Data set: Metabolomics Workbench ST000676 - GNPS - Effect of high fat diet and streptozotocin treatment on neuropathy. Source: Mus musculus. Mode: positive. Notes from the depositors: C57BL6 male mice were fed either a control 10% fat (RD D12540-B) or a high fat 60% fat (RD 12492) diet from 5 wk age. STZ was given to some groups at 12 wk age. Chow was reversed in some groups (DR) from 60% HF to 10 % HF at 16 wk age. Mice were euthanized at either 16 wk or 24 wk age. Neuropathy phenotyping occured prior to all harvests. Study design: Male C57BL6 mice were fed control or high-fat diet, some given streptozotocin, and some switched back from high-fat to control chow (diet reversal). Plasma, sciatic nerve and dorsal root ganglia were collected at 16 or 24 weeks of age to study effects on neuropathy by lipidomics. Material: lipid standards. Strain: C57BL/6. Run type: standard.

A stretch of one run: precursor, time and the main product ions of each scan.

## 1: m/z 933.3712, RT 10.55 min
933.3658 100
628.9103 22
629.9178 12
612.8813 9
613.8922 6
627.9053 1
611.8802 1
614.8854 1
630.9131 1
630.9349 1

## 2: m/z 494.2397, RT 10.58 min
494.2426 100
476.2241 16
102.1262 13
295.2268 12
343.2308 8
167.9924 6
103.1294 5
277.1968 4
277.2156 4
104.1294 4

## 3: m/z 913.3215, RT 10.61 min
913.3176 100
610.8708 15
609.8636 15
608.8528 14
611.8740 8
612.8827 8
611.9012 2
607.8614 1
613.9119 1
613.8847 1

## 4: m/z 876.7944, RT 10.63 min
876.8015 100
577.5165 32
603.5319 18
605.5559 7
575.5001 5
858.7021 2
579.5360 2
551.5120 2
549.4870 1
859.7512 1

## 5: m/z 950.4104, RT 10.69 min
950.4064 100
645.9459 31
613.8908 15
646.9395 3
644.9389 3
614.8950 1
612.8839 1

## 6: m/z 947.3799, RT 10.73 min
947.3917 100
643.9370 13
642.9278 11
611.8817 5
644.9342 4
610.8752 3
613.8727 2
612.8715 2
645.9406 2
610.8624 1

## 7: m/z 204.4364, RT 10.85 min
169.9668 100
127.9577 59
187.0970 45
186.9972 44
149.0223 30
151.0763 24
186.9887 17
169.0882 17
123.0796 14
60.0445 8

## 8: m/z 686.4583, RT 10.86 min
391.2835 100
279.1620 38
149.0241 36
167.0309 13
205.0840 13
408.3056 4
261.1475 4
113.1312 4
296.1890 3

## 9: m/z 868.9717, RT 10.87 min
581.5386 100
580.5365 96
579.5334 49
866.0458 3
253.2520 2

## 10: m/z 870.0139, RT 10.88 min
581.5400 100
582.5431 83
580.5374 59
579.5335 14

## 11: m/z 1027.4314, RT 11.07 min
1027.4285 100
634.9334 69
760.0164 13
633.9286 9
635.9395 8
761.0158 2
902.3491 2

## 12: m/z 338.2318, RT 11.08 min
59.0621 100
279.1548 35
60.0838 29
303.1894 18
60.0640 16
88.1105 8
102.1276 7
321.2450 5
303.3047 3
59.0864 2

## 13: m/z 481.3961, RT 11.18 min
481.3971 100
88.1108 56
413.2525 37
413.2668 30
132.1396 25
464.2974 20
440.3062 15
315.1043 13
227.0023 11
393.0666 11

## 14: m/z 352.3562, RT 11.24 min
352.3571 100
74.0981 90
279.0957 4
335.2128 2

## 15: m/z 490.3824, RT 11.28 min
490.3844 100
100.1108 34
473.3759 7
431.0104 7
102.1251 3
455.3374 2
429.9181 2

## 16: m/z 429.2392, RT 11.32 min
429.2401 100
371.1771 5
324.9722 5
368.9954 4
346.9268 4
165.0952 3
89.1203 3
371.1540 1

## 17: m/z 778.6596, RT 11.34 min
743.6184 100
778.6584 54
761.6409 32
221.0481 13
473.3185 12
579.5300 11
718.9702 7
761.5872 6
491.3337 5
473.3505 4

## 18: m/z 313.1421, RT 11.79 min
149.0234 100
91.0553 68
313.1439 53
205.0852 29
269.0328 10
239.0722 4
263.2409 3
296.1942 3
65.0412 2
105.0285 2

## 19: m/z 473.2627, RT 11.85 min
473.2608 100
413.2654 65
414.2722 13
59.0623 11
301.1375 10
88.1134 3
211.0016 2
415.2760 2

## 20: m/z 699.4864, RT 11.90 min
699.4926 100
601.5192 17
579.5341 12
429.3065 1
682.4784 1

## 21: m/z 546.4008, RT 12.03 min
546.3970 100
529.3703 21
291.2278 4
403.2224 4
247.2063 3
403.2418 2
133.0836 2
177.1092 1

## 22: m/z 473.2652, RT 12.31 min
473.2629 100
413.2657 68
59.0633 11
414.2695 9
301.1414 8
357.1407 3
88.1093 3
